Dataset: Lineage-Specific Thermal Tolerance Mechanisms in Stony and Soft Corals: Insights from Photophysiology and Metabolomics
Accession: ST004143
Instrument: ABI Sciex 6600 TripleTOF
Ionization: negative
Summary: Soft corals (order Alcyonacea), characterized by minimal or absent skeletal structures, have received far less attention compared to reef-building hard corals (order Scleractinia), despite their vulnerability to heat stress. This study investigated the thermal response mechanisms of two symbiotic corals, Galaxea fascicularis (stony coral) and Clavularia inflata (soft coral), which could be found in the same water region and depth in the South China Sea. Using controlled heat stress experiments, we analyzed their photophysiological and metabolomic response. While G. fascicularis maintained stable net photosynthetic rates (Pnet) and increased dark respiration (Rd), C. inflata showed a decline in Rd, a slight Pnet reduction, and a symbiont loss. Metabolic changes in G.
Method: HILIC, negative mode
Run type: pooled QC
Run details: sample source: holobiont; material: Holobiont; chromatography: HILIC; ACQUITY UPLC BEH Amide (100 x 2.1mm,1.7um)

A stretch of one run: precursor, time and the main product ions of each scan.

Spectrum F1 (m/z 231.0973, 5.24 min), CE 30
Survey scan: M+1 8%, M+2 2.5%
strong (>30%): 128.074 41.999 97.079 59.010

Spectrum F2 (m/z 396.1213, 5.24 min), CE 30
strong (>30%): 277.122

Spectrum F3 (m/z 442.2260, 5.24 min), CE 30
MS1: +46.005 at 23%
strong (>30%): 442.222 184.081 145.096

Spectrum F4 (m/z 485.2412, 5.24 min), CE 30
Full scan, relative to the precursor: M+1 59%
strong (>30%): 231.098
medium (5-30%): 485.241 171.079

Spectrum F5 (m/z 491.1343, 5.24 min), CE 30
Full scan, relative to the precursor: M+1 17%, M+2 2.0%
strong (>30%): 61.988
medium (5-30%): 59.011

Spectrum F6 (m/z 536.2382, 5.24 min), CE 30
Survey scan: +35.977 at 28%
strong (>30%): 492.221

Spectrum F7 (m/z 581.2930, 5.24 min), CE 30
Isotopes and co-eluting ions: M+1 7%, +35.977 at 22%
strong (>30%): 563.274

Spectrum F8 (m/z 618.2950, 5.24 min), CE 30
strong (>30%): 555.395 618.290

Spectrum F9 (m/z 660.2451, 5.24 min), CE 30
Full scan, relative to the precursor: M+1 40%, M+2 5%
strong (>30%): 231.095

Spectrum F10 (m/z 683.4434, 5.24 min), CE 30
strong (>30%): 683.431 683.373
medium (5-30%): 683.473 683.280 683.323

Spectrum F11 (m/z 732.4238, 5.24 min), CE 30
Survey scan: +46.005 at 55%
strong (>30%): 732.412 732.340

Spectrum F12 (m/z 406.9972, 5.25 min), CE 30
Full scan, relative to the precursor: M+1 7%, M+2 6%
strong (>30%): 407.001 285.049
medium (5-30%): 170.993 96.961
